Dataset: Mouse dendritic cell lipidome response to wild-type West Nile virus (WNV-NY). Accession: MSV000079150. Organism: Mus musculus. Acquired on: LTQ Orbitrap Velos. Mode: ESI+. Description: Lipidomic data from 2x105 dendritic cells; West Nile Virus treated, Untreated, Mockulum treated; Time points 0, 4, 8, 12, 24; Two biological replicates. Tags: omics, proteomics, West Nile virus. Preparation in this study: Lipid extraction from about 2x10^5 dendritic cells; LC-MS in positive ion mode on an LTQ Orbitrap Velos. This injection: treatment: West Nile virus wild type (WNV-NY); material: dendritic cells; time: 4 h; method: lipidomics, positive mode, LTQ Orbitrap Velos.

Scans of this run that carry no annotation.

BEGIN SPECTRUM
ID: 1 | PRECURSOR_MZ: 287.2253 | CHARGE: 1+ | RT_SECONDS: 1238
[97.006] 43
[98.985] 65
[111.021] 19
[125.001] 76
[160.978] 91
[162.975] 37
[175.079] 13
[177.069] 1000
[186.994] 12
[222.971] 51
[224.968] 107
[231.142] 11
[241.198] 18
[244.266] 24
[245.269] 75
[269.193] 62
[269.230] 13
END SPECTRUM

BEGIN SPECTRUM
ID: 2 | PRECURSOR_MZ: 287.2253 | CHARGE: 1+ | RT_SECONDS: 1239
[111.085] 40
[115.088] 38
[125.030] 14
[137.070] 60
[145.152] 18
[149.113] 64
[150.965] 27
[167.158] 18
[175.160] 66
[177.044] 1000
[178.101] 25
[179.213] 28
[185.140] 127
[187.124] 65
[189.001] 46
[190.081] 24
[193.209] 43
[204.217] 32
[212.047] 57
[213.253] 137
[217.015] 63
[223.146] 32
[224.010] 47
[225.094] 196
[227.211] 84
[228.221] 45
[229.259] 145
[241.186] 164
[245.098] 803
[251.086] 39
[255.293] 150
[257.078] 34
[259.123] 169
[269.204] 840
[270.008] 46
[270.941] 16
END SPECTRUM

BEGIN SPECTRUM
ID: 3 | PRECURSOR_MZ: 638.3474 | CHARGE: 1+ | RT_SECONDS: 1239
[94.122] 39
[98.041] 29
[167.995] 36
[187.171] 35
[225.990] 34
[251.740] 34
[283.271] 34
[318.274] 33
[393.092] 89
[473.750] 35
[525.192] 65
[526.186] 195
[560.769] 41
[581.254] 153
[582.251] 1000
[631.355] 37
END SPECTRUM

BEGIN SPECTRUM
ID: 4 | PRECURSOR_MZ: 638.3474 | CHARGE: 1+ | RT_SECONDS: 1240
[148.998] 11
[201.192] 11
[209.008] 14
[310.312] 10
[312.369] 14
[387.224] 15
[483.228] 30
[508.402] 24
[517.445] 36
[526.316] 72
[547.255] 18
[554.134] 14
[567.013] 31
[578.564] 16
[580.464] 24
[581.495] 245
[582.323] 1000
[583.337] 65
[592.579] 36
[593.350] 29
[602.671] 18
[603.446] 23
[607.305] 22
[620.380] 109
[621.403] 109
[622.394] 12
[629.613] 71
END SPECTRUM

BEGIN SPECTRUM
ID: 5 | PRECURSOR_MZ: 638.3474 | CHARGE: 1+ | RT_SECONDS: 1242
[359.101] 10
[407.196] 13
[409.835] 10
[482.186] 11
[483.217] 31
[515.599] 12
[526.100] 38
[537.466] 13
[553.198] 15
[579.413] 25
[580.570] 19
[581.303] 236
[582.257] 1000
[583.613] 28
[585.529] 13
[592.395] 15
[594.106] 22
[596.159] 22
[597.690] 10
[600.910] 28
[612.852] 22
[619.927] 63
[620.849] 59
[621.470] 103
[622.420] 13
[629.175] 14
[635.743] 15
END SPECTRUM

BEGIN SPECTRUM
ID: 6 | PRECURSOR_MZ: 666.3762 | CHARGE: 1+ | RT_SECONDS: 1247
[119.099] 22
[120.113] 23
[181.891] 21
[182.152] 21
[207.221] 24
[239.145] 24
[243.179] 26
[271.208] 64
[279.117] 70
[285.787] 27
[313.128] 24
[335.180] 123
[365.318] 24
[433.156] 73
[453.126] 42
[461.048] 23
[466.797] 22
[479.419] 26
[509.190] 454
[565.254] 140
[621.316] 1000
END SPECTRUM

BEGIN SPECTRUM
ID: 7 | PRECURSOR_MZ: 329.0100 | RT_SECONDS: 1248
[98.985] 1000
[100.989] 12
[161.908] 11
[174.994] 273
[176.991] 145
[187.113] 35
[195.038] 60
[243.836] 13
[251.001] 26
[253.000] 38
[268.266] 227
END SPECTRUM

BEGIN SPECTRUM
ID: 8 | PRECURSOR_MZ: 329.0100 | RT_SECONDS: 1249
[147.005] 13
[163.139] 12
[171.060] 15
[175.049] 134
[176.955] 29
[187.075] 65
[217.091] 11
[219.228] 36
[226.262] 10
[229.030] 22
[229.873] 17
[237.187] 112
[250.030] 19
[250.926] 537
[252.929] 1000
[255.197] 58
[257.190] 14
[266.183] 16
[268.254] 191
[269.328] 22
[282.252] 12
[293.009] 24
[301.070] 17
[311.251] 167
END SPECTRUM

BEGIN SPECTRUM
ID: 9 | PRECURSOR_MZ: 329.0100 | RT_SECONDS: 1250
[99.007] 10
[175.017] 74
[177.010] 65
[187.031] 37
[219.265] 13
[250.995] 499
[252.962] 1000
[253.737] 25
[255.246] 51
[257.240] 16
[259.154] 14
[268.295] 233
[269.258] 86
[273.054] 17
[293.100] 17
[297.221] 13
[311.300] 140
[312.212] 15
END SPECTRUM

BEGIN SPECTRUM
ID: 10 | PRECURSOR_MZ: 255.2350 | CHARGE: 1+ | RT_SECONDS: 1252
[85.090] 11
[109.088] 36
[113.096] 12
[123.138] 31
[135.069] 17
[151.118] 16
[167.110] 20
[171.157] 65
[177.143] 56
[181.076] 37
[183.213] 43
[185.158] 126
[185.848] 12
[193.144] 25
[195.239] 194
[197.218] 12
[199.242] 289
[209.190] 88
[211.094] 18
[219.249] 275
[223.223] 811
[223.886] 21
[227.242] 62
[228.274] 35
[234.918] 21
[237.226] 1000
[238.200] 55
[244.848] 12
END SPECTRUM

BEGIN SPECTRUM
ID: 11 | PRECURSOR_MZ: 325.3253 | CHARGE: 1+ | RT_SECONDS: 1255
[97.128] 35
[109.055] 15
[113.138] 16
[125.131] 35
[136.134] 17
[147.182] 21
[149.178] 33
[163.121] 16
[172.113] 35
[179.224] 52
[185.037] 26
[193.137] 44
[197.194] 25
[205.149] 53
[206.146] 17
[207.808] 18
[217.137] 31
[221.191] 21
[235.243] 62
[240.955] 47
[247.189] 20
[253.183] 344
[265.160] 158
[266.179] 15
[267.293] 112
[269.298] 44
[279.294] 82
[280.261] 85
[281.228] 45
[283.211] 40
[289.273] 171
[293.244] 39
[296.253] 36
[297.294] 44
[307.314] 1000
[316.362] 53
END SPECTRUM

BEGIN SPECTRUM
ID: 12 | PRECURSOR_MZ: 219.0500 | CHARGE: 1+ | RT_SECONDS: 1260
[109.042] 88
[111.025] 29
[121.158] 138
[123.116] 122
[137.160] 92
[141.022] 1000
[145.038] 50
[147.168] 32
[161.030] 99
[163.169] 225
[175.115] 17
[177.122] 104
[183.168] 101
[191.125] 155
[201.142] 335
[201.911] 28
END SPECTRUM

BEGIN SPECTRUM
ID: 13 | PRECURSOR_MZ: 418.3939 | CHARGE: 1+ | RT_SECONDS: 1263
[232.229] 13
[418.393] 1000
END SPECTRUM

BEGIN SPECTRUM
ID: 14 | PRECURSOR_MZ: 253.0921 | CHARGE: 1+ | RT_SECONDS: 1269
[95.113] 11
[97.057] 28
[121.112] 14
[127.131] 37
[137.028] 26
[139.129] 12
[143.065] 16
[151.128] 74
[155.182] 23
[157.191] 31
[159.113] 37
[165.192] 22
[166.100] 21
[167.187] 13
[169.148] 45
[175.140] 56
[177.032] 69
[179.174] 74
[181.070] 15
[183.112] 40
[193.134] 197
[195.077] 106
[197.141] 131
[203.191] 30
[211.154] 298
[217.248] 138
[221.182] 68
[225.215] 59
[235.188] 1000
END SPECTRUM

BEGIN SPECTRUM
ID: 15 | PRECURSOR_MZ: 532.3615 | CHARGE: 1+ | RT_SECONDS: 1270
[319.112] 32
[375.176] 991
[431.239] 1000
[487.302] 433
[532.361] 81
END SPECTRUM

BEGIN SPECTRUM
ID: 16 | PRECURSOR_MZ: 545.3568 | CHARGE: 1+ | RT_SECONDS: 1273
[154.186] 52
[162.995] 84
[205.088] 61
[209.182] 73
[219.093] 46
[220.144] 61
[263.272] 71
[302.341] 41
[316.929] 251
[318.275] 63
[327.140] 60
[341.344] 46
[345.272] 40
[347.218] 116
[363.441] 82
[365.331] 41
[375.271] 97
[377.313] 105
[415.349] 104
[439.536] 71
[454.999] 87
[459.376] 107
[460.490] 40
[485.463] 147
[487.534] 106
[489.366] 93
[499.381] 159
[501.212] 111
[503.304] 43
[510.183] 137
[514.265] 75
[517.495] 58
[527.399] 1000
[528.412] 376
[534.221] 61
[536.299] 77
END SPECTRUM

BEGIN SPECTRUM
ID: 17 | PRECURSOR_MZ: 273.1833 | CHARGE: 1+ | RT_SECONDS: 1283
[105.104] 30
[107.058] 16
[121.074] 68
[135.079] 38
[148.101] 12
[149.113] 116
[159.149] 78
[163.162] 89
[171.180] 89
[173.129] 76
[177.135] 35
[185.095] 36
[187.130] 51
[189.201] 56
[190.206] 27
[191.195] 90
[193.175] 19
[199.182] 145
[203.055] 35
[207.184] 28
[213.177] 124
[215.028] 53
[217.181] 108
[227.167] 59
[229.270] 42
[231.131] 124
[237.167] 45
[241.222] 295
[245.298] 260
[255.156] 1000
[256.222] 39
[256.968] 15
END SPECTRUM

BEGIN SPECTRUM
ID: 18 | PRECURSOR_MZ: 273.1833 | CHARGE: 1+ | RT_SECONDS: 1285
[135.017] 82
[147.122] 126
[149.035] 87
[157.089] 31
[159.021] 23
[160.069] 15
[161.093] 61
[163.120] 111
[171.102] 51
[173.175] 30
[173.957] 22
[175.186] 48
[185.131] 55
[189.202] 65
[191.084] 120
[199.196] 170
[201.186] 283
[202.179] 16
[211.120] 37
[213.180] 119
[215.137] 204
[217.200] 293
[227.237] 78
[229.241] 122
[231.175] 113
[232.265] 19
[241.199] 332
[244.095] 24
[245.260] 237
[246.194] 13
[255.239] 1000
[256.179] 150
[259.235] 14
END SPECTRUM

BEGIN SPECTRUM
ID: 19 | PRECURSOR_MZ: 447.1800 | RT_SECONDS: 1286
[135.051] 47
[137.002] 42
[141.068] 236
[222.972] 53
[231.128] 91
[251.187] 55
[259.065] 131
[271.279] 56
[279.099] 59
[289.151] 624
[305.273] 37
[307.282] 110
[313.224] 77
[324.785] 72
[327.351] 38
[335.181] 458
[347.258] 45
[349.313] 42
[351.204] 71
[371.255] 38
[373.366] 47
[387.245] 94
[389.383] 145
[391.137] 456
[401.687] 75
[402.310] 38
[404.401] 65
[406.451] 80
[413.374] 45
[414.118] 59
[417.220] 111
[425.176] 203
[428.355] 160
[429.224] 723
[430.197] 164
[431.199] 1000
END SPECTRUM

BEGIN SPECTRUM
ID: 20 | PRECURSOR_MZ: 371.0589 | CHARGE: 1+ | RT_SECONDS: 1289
[116.944] 13
[129.052] 47
[147.119] 37
[161.073] 22
[177.147] 12
[194.980] 226
[195.908] 29
[202.145] 29
[203.109] 30
[227.136] 93
[228.148] 86
[237.201] 18
[241.157] 64
[257.248] 18
[259.272] 130
[269.138] 22
[273.305] 18
[281.255] 16
[283.234] 19
[287.054] 12
[295.010] 126
[297.170] 18
[311.087] 148
[313.119] 35
[315.165] 55
[317.163] 29
[325.406] 13
[326.322] 13
[328.164] 43
[328.996] 1000
[330.248] 231
[335.340] 22
[339.308] 15
[353.177] 384
[354.206] 250
[355.106] 643
END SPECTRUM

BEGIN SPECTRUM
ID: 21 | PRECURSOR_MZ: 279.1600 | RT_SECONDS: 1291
[81.028] 17
[115.111] 27
[127.035] 118
[128.132] 23
[129.117] 18
[130.989] 29
[137.070] 53
[149.060] 214
[151.126] 53
[155.129] 25
[163.060] 123
[167.059] 167
[169.166] 25
[173.209] 33
[175.108] 21
[177.132] 69
[179.226] 65
[180.230] 17
[181.204] 76
[193.136] 54
[195.092] 58
[196.225] 22
[205.104] 707
[209.104] 29
[219.173] 49
[221.078] 52
[223.228] 193
[233.229] 84
[237.132] 61
[238.068] 18
[243.185] 183
[244.195] 75
[247.089] 52
[261.183] 1000
[262.258] 457
[263.184] 68
END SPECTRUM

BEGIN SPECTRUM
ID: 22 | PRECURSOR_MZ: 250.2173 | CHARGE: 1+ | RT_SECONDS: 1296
[90.946] 9
[101.957] 12
[105.034] 22
[138.058] 13
[138.093] 84
[141.006] 11
[183.926] 11
[204.083] 30
[208.208] 43
[213.898] 10
[232.078] 342
[241.990] 72
[250.217] 1000
END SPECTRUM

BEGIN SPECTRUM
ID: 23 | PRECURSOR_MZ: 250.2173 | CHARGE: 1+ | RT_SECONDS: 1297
[95.124] 19
[101.086] 59
[139.141] 55
[157.100] 26
[161.128] 23
[176.219] 33
[177.134] 21
[187.147] 21
[189.167] 27
[190.215] 19
[191.145] 17
[204.203] 36
[208.191] 131
[218.080] 66
[222.151] 47
[232.041] 1000
[232.942] 82
END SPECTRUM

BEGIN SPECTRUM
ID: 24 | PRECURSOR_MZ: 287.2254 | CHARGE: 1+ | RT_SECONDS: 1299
[97.006] 40
[98.985] 48
[99.082] 16
[104.072] 22
[111.022] 25
[125.001] 56
[135.023] 15
[139.007] 32
[153.004] 12
[154.005] 21
[155.002] 110
[157.018] 13
[160.978] 106
[162.975] 47
[173.013] 74
[177.069] 1000
[205.090] 17
[221.085] 63
[222.971] 50
[223.101] 46
[224.968] 83
[226.256] 14
[227.257] 25
[239.096] 66
[241.200] 11
[244.266] 121
[245.270] 295
[269.192] 48
[269.228] 13
[269.270] 50
END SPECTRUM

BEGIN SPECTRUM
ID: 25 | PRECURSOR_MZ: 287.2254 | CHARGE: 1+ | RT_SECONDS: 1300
[97.104] 25
[109.116] 22
[115.134] 22
[123.165] 36
[125.082] 25
[147.112] 24
[155.181] 32
[157.121] 37
[161.085] 24
[167.099] 23
[171.223] 33
[175.048] 33
[177.081] 215
[185.137] 41
[187.180] 43
[188.996] 30
[204.042] 209
[205.109] 1000
[213.120] 108
[217.035] 47
[221.121] 87
[223.156] 34
[225.017] 95
[227.221] 90
[229.222] 35
[231.258] 20
[241.278] 27
[242.181] 32
[243.129] 70
[244.306] 111
[245.247] 416
[246.143] 28
[255.161] 673
[259.234] 64
[269.282] 657
[273.278] 52
END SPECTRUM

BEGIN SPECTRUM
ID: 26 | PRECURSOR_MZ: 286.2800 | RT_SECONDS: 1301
[104.072] 71
[121.014] 13
[137.010] 58
[138.009] 43
[153.005] 205
[154.004] 134
[155.021] 28
[156.019] 24
[171.016] 123
[172.015] 96
[203.093] 12
[204.095] 26
[219.089] 59
[220.090] 122
[221.105] 33
[222.105] 70
[226.255] 96
[237.099] 52
[238.101] 120
[244.266] 1000
[268.266] 166
[286.277] 946
END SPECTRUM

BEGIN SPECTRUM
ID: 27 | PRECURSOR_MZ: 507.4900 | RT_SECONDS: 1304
[149.131] 143
[179.109] 144
[221.149] 81
[225.062] 105
[227.253] 99
[228.235] 81
[237.219] 225
[245.255] 74
[253.043] 106
[255.147] 125
[269.218] 74
[280.329] 1000
[281.105] 113
[283.160] 75
[324.296] 117
[337.137] 84
[349.209] 143
[405.893] 192
[422.159] 129
[422.971] 97
[445.147] 122
[446.207] 128
[447.436] 113
[449.271] 254
[451.393] 85
[452.187] 84
[457.409] 110
[462.389] 137
[466.289] 134
[472.413] 82
[477.196] 252
[489.516] 680
[490.456] 699
[491.146] 87
[497.880] 121
[499.229] 241
END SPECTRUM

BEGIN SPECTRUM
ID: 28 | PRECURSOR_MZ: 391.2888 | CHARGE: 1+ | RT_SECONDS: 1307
[113.155] 62
[133.114] 45
[148.948] 174
[166.939] 229
[177.090] 23
[195.138] 112
[257.150] 20
[261.221] 34
[277.335] 11
[279.067] 1000
[279.974] 15
[285.343] 18
[333.313] 16
[345.273] 10
[347.087] 18
[373.213] 33
[374.172] 12
END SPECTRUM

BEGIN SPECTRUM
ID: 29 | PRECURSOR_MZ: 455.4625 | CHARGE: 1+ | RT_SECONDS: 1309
[157.092] 123
[191.789] 56
[213.145] 188
[227.132] 53
[228.199] 540
[239.068] 38
[240.250] 29
[295.205] 35
[297.248] 74
[299.113] 77
[308.992] 91
[314.308] 142
[318.374] 44
[327.361] 41
[329.245] 41
[333.340] 27
[342.343] 38
[359.988] 64
[370.085] 36
[372.271] 29
[373.190] 62
[375.256] 55
[379.317] 35
[395.226] 50
[398.019] 37
[409.376] 33
[410.352] 41
[413.254] 47
[423.152] 51
[427.737] 85
[428.895] 65
[436.168] 43
[437.347] 1000
[438.278] 503
[446.730] 78
[447.419] 183
END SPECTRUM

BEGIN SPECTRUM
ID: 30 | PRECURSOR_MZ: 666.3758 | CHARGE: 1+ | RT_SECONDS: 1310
[127.083] 24
[158.888] 22
[159.079] 24
[215.145] 80
[223.054] 145
[271.210] 90
[279.117] 204
[335.179] 77
[360.215] 26
[428.462] 26
[433.159] 242
[453.126] 194
[493.671] 22
[505.581] 25
[509.190] 497
[555.398] 26
[564.223] 27
[565.255] 63
[566.036] 23
[580.635] 30
[621.316] 1000
END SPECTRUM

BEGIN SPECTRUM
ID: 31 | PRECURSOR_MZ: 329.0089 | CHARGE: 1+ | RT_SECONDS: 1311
[95.086] 14
[98.985] 1000
[116.969] 14
[147.111] 11
[174.994] 135
[176.991] 77
[187.114] 40
[195.038] 96
[241.239] 12
[268.266] 301
[285.134] 11
[311.243] 21
END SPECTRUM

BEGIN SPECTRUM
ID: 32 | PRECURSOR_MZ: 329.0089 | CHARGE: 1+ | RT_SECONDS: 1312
[149.086] 11
[174.970] 70
[176.935] 44
[183.048] 18
[185.152] 11
[186.166] 11
[187.128] 30
[195.035] 24
[217.037] 14
[237.299] 69
[239.096] 13
[250.938] 377
[252.952] 1000
[255.162] 60
[265.175] 13
[267.220] 24
[268.322] 229
[269.198] 63
[269.819] 18
[271.112] 20
[273.321] 19
[286.200] 11
[287.185] 89
[297.208] 20
[301.223] 38
[302.191] 12
[311.059] 216
[312.187] 32
[319.882] 31
END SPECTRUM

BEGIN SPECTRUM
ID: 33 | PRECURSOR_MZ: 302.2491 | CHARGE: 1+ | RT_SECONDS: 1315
[154.084] 25
[173.104] 55
[189.017] 44
[190.155] 34
[203.161] 25
[205.074] 25
[222.074] 42
[224.073] 16
[227.246] 54
[232.947] 42
[239.012] 27
[240.305] 379
[244.200] 23
[246.301] 30
[250.923] 41
[253.171] 28
[255.147] 45
[257.093] 19
[258.175] 37
[259.280] 22
[260.269] 70
[270.224] 109
[274.087] 19
[274.941] 35
[282.265] 22
[283.255] 260
[284.209] 723
[285.210] 1000
[285.857] 33
END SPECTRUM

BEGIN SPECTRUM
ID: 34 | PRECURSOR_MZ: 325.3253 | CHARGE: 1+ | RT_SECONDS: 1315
[95.087] 306
[98.976] 232
[109.103] 289
[123.118] 327
[125.070] 123
[151.149] 148
[182.038] 112
[207.213] 150
[217.197] 187
[235.207] 351
[238.042] 124
[307.266] 369
[310.126] 135
[313.011] 153
[325.323] 1000
END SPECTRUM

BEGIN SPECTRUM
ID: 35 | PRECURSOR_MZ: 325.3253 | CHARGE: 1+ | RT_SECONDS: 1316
[89.120] 23
[97.004] 41
[123.124] 75
[125.154] 25
[129.041] 23
[147.124] 75
[151.104] 38
[156.995] 46
[163.069] 29
[179.195] 45
[191.110] 66
[211.202] 75
[213.165] 119
[217.178] 204
[223.214] 112
[227.133] 66
[229.250] 27
[235.213] 355
[239.198] 36
[243.189] 33
[251.230] 31
[253.256] 555
[265.208] 48
[267.173] 139
[268.020] 24
[271.241] 44
[279.256] 200
[280.316] 160
[283.169] 88
[284.176] 35
[289.272] 168
[293.071] 26
[296.043] 28
[297.158] 71
[307.241] 1000
[308.303] 446
END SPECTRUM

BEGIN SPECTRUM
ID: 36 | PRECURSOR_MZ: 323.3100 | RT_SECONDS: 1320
[97.065] 733
[107.941] 649
[123.118] 1000
[137.072] 709
[171.964] 595
[297.276] 829
[298.348] 764
[321.099] 667
END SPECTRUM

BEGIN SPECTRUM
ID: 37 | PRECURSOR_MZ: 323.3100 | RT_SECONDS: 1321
[130.145] 35
[151.176] 53
[163.213] 61
[164.106] 34
[165.852] 31
[175.042] 99
[177.181] 47
[179.142] 69
[193.151] 42
[195.062] 38
[198.199] 38
[199.182] 39
[207.103] 90
[209.060] 86
[215.172] 74
[235.285] 74
[239.264] 24
[247.183] 50
[249.256] 65
[253.128] 33
[263.129] 38
[265.046] 77
[267.299] 164
[268.191] 59
[269.323] 31
[278.187] 505
[279.149] 47
[281.172] 120
[282.173] 444
[287.295] 342
[291.215] 107
[296.711] 53
[305.181] 1000
[306.116] 215
[314.148] 117
[323.313] 190
END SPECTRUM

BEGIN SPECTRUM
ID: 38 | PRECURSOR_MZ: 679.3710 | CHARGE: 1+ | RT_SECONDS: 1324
[265.038] 115
[277.175] 47
[280.220] 61
[317.144] 58
[326.248] 53
[345.206] 76
[384.007] 84
[391.013] 57
[402.427] 38
[428.911] 45
[451.306] 61
[489.445] 61
[512.143] 108
[528.379] 75
[533.396] 47
[543.151] 62
[574.467] 70
[575.859] 81
[591.596] 42
[592.935] 56
[594.181] 128
[595.025] 45
[617.612] 45
[618.475] 38
[623.398] 41
[634.843] 34
[635.610] 91
[643.373] 57
[644.422] 43
[654.355] 139
[661.088] 344
[662.332] 1000
[663.253] 85
[669.211] 70
[670.608] 112
[673.536] 121
END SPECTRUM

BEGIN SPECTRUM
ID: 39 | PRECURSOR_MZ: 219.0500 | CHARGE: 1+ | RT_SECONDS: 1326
[105.119] 70
[109.123] 97
[121.150] 91
[125.167] 43
[141.074] 1000
[142.128] 39
[159.135] 110
[162.193] 20
[163.195] 182
[177.156] 203
[201.212] 199
END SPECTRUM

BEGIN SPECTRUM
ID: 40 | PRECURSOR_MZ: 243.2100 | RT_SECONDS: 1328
[119.080] 40
[123.074] 70
[127.093] 32
[131.175] 83
[133.119] 139
[135.013] 42
[145.137] 144
[147.185] 191
[149.114] 106
[159.143] 292
[161.137] 435
[163.165] 43
[164.115] 20
[173.124] 1000
[173.856] 26
[187.104] 539
[188.104] 42
[193.133] 42
[194.171] 24
[201.223] 333
[211.049] 317
[215.139] 305
[225.210] 266
[226.197] 81
END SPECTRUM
